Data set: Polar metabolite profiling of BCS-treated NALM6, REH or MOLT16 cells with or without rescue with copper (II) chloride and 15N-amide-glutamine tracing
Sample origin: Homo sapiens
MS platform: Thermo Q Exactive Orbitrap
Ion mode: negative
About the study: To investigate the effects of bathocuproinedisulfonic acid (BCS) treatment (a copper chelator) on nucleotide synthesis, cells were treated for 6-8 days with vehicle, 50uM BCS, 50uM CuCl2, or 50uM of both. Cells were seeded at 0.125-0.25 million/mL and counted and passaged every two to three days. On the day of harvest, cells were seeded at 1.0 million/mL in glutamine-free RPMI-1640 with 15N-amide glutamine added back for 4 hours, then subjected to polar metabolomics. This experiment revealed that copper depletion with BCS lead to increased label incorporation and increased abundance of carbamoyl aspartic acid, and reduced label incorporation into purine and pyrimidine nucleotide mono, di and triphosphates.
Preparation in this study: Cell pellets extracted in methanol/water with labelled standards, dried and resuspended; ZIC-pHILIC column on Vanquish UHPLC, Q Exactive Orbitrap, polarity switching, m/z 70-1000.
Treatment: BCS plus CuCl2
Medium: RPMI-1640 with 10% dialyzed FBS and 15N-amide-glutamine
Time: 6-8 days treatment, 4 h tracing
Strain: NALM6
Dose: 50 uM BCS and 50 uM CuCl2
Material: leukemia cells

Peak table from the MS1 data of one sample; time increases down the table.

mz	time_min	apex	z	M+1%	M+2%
232.925	10.84	2.9e5	-	-	-
89.025	10.86	9.6e5	-	-	-
110.026	10.86	5.8e5	-	-	-
309.047	10.86	3.1e5	-	-	-
133.056	10.86	1.9e5	-	-	-
350.976	10.86	1.3e5	-	-	-
257.982	10.88	2.2e6	1	14	9
364.991	10.88	5.1e5	-	-	-
363.069	10.88	3.0e5	1	21	8
382.063	10.88	2.9e5	1	34	-
319.079	10.88	2.7e5	-	-	-
294.083	10.88	2.2e5	-	-	-
351.056	10.88	2.1e5	-	-	-
338.073	10.88	2.1e5	-	-	-
276.073	10.88	1.6e5	-	-	-
274.001	10.88	1.6e5	-	-	-
229.987	10.88	1.4e5	-	-	-
337.090	10.88	1.2e5	-	-	-
304.061	10.88	1.2e5	-	-	-
291.084	10.88	1.2e5	-	-	-
99.009	10.89	2.0e6	-	-	-
83.014	10.89	6.0e5	-	-	-
177.030	10.89	5.1e5	-	-	-
175.034	10.89	3.6e5	-	-	-
174.018	10.89	3.5e5	-	-	-
138.987	10.89	3.5e5	-	-	-
135.058	10.89	2.7e5	-	-	-
175.032	10.89	2.4e5	-	-	-
190.037	10.89	1.9e5	-	-	-
175.087	10.89	1.7e5	-	-	-
114.021	10.89	1.5e5	-	-	-
146.060	10.89	1.4e5	-	-	-
170.995	10.91	1.3e6	-	-	-
307.031	10.91	3.2e5	-	-	-
321.047	10.94	2.9e5	-	-	-
326.974	10.96	1.3e5	-	-	-
389.018	10.98	4.8e5	-	-	-
388.021	10.98	1.6e5	-	-	-
135.025	11.01	2.2e5	-	-	-
422.984	11.01	1.2e5	-	-	-
99.009	11.04	1.4e6	-	-	-
72.993	11.04	4.2e5	-	-	-
423.258	11.06	2.1e5	-	-	-
128.037	11.06	2.3e6	1	7	-
96.970	11.06	1.8e6	-	-	-
307.048	11.06	1.1e6	1	15	-
164.058	11.06	9.0e5	-	-	-
78.959	11.06	7.0e5	-	-	-
255.234	11.06	6.9e5	-	-	-
85.030	11.06	4.9e5	-	-	-
534.971	11.06	4.9e5	1	31	-
112.990	11.06	4.7e5	-	-	-
161.010	11.06	4.4e5	-	-	-
208.047	11.06	3.7e5	-	-	-
129.032	11.06	2.7e5	-	-	-
452.994	11.06	2.6e5	-	-	-
306.052	11.06	2.5e5	-	-	-
126.021	11.06	2.4e5	-	-	-
190.037	11.06	2.2e5	-	-	-
242.177	11.06	2.1e5	-	-	-
118.016	11.06	1.9e5	-	-	-
395.028	11.06	1.8e5	-	-	-
744.084	11.06	1.8e5	-	-	-
440.999	11.06	1.7e5	-	-	-
233.155	11.06	1.7e5	-	-	-
535.038	11.06	1.7e5	-	-	-
371.539	11.06	1.5e5	-	-	-
290.008	11.06	1.5e5	-	-	-
171.140	11.06	1.5e5	-	-	-
260.860	11.06	1.4e5	-	-	-
319.044	11.06	1.3e5	-	-	-
226.019	11.06	1.3e5	-	-	-
101.061	11.06	1.3e5	-	-	-
565.049	11.08	1.9e6	-	-	-
379.033	11.08	1.0e6	1	14	-
351.038	11.08	1.0e6	1	12	-
279.053	11.08	8.0e5	1	12	11
391.033	11.08	4.5e5	-	-	-
378.037	11.08	3.4e5	-	-	-
422.794	11.08	3.4e5	-	-	-
647.005	11.08	3.2e5	-	-	-
310.989	11.08	2.7e5	-	-	-
404.029	11.08	2.0e5	-	-	-
127.005	11.09	1.5e6	-	-	-
89.025	11.09	1.3e6	-	-	-
157.013	11.09	7.1e5	-	-	-
392.904	11.09	5.8e5	1	21	14
531.951	11.09	5.3e5	-	-	-
152.990	11.09	4.7e5	-	-	-
289.116	11.09	4.4e5	-	-	-
91.022	11.09	3.5e5	-	-	-
165.021	11.09	3.4e5	-	-	-
350.042	11.09	3.4e5	-	-	-
206.936	11.09	3.1e5	-	-	-
421.043	11.09	3.0e5	-	-	-
273.026	11.09	2.8e5	-	-	-
105.759	11.09	2.7e5	-	-	-
368.985	11.09	2.5e5	-	-	-
307.068	11.09	2.3e5	-	-	-
278.057	11.09	2.2e5	-	-	-
217.036	11.09	2.2e5	-	-	-
332.063	11.09	2.0e5	-	-	-
363.038	11.09	1.8e5	-	-	-
219.176	11.09	1.8e5	-	-	-
114.058	11.09	1.7e5	-	-	-
561.904	11.09	1.6e5	-	-	-
166.016	11.09	1.5e5	-	-	-
119.000	11.09	1.4e5	-	-	-
547.964	11.09	1.4e5	-	-	-
366.971	11.09	1.4e5	-	-	-
426.937	11.09	1.4e5	-	-	-
88.004	11.11	3.7e5	-	-	-
86.025	11.11	3.2e5	-	-	-
87.009	11.14	2.0e6	-	-	-
99.009	11.14	1.7e6	-	-	-
88.988	11.14	1.5e6	-	-	-
76.970	11.14	7.9e5	-	-	-
106.997	11.14	7.0e5	-	-	-
110.026	11.14	7.0e5	-	-	-
83.014	11.14	5.7e5	-	-	-
95.980	11.14	5.5e5	-	-	-
71.014	11.14	4.5e5	-	-	-
103.004	11.14	4.1e5	-	-	-
89.006	11.14	3.9e5	-	-	-
98.025	11.14	3.9e5	-	-	-
116.037	11.14	3.6e5	-	-	-
96.978	11.14	3.0e5	-	-	-
282.021	11.14	2.0e5	-	-	-
131.037	11.14	1.8e5	-	-	-
83.025	11.14	1.3e5	-	-	-
307.048	11.16	9.0e5	-	-	-
282.519	11.16	7.3e5	-	-	-
438.983	11.16	6.7e5	-	-	-
738.977	11.16	6.2e5	-	-	-
368.483	11.16	4.7e5	-	-	-
647.005	11.16	4.5e5	-	-	-
367.486	11.16	3.8e5	-	-	-
277.057	11.16	2.8e5	-	-	-
135.022	11.16	2.7e5	-	-	-
139.025	11.16	1.2e5	-	-	-
134.049	11.19	7.4e5	-	-	-
518.969	11.19	1.5e5	-	-	-
589.974	11.19	1.2e5	-	-	-
428.016	11.21	2.0e6	1	11	-
135.036	11.21	1.6e6	-	-	-
425.039	11.21	1.5e6	-	-	-
426.021	11.21	1.5e6	-	-	-
228.997	11.21	9.4e5	-	-	-
279.053	11.21	8.4e5	-	-	-
392.904	11.21	8.4e5	-	-	-
531.950	11.21	6.5e5	-	-	-
265.471	11.21	6.4e5	-	-	-
406.032	11.21	6.1e5	-	-	-
157.125	11.21	4.7e5	-	-	-
403.992	11.21	3.9e5	-	-	-
421.043	11.21	3.9e5	-	-	-
283.265	11.21	2.9e5	-	-	-
278.057	11.21	2.4e5	-	-	-
303.036	11.21	2.4e5	-	-	-
144.032	11.21	2.3e5	-	-	-
152.037	11.21	2.1e5	-	-	-
135.044	11.21	2.1e5	-	-	-
114.021	11.21	2.1e5	-	-	-
409.044	11.21	2.0e5	-	-	-
228.985	11.21	2.0e5	-	-	-
545.969	11.21	1.9e5	-	-	-
517.971	11.21	1.7e5	-	-	-
561.903	11.21	1.6e5	-	-	-
280.448	11.21	1.6e5	-	-	-
266.052	11.21	1.6e5	-	-	-
128.999	11.21	1.5e5	-	-	-
226.019	11.21	1.5e5	-	-	-
402.995	11.21	1.5e5	-	-	-
244.962	11.21	1.4e5	-	-	-
319.044	11.21	1.4e5	-	-	-
307.068	11.21	1.4e5	-	-	-
333.019	11.21	1.3e5	-	-	-
362.053	11.21	1.3e5	-	-	-
351.038	11.24	1.5e6	-	-	-
380.065	11.24	4.9e5	-	-	-
378.037	11.24	3.6e5	-	-	-
409.099	11.24	3.0e5	-	-	-
256.237	11.24	1.8e5	-	-	-
306.052	11.24	1.7e5	-	-	-
199.171	11.24	1.6e5	-	-	-
396.972	11.24	1.5e5	-	-	-
435.078	11.28	1.3e5	-	-	-
529.953	11.29	2.3e6	-	-	-
391.033	11.29	2.3e6	1	13	-
527.959	11.29	1.6e6	-	-	-
379.033	11.29	1.4e6	1	19	-
364.991	11.29	1.1e6	1	19	-
602.988	11.29	1.1e6	1	30	-
506.990	11.29	9.0e5	-	-	-
390.037	11.29	8.2e5	-	-	-
229.987	11.29	7.8e5	-	-	-
276.988	11.29	6.1e5	-	-	-
363.038	11.29	4.4e5	-	-	-
381.049	11.29	3.6e5	-	-	-
275.014	11.29	3.3e5	-	-	-
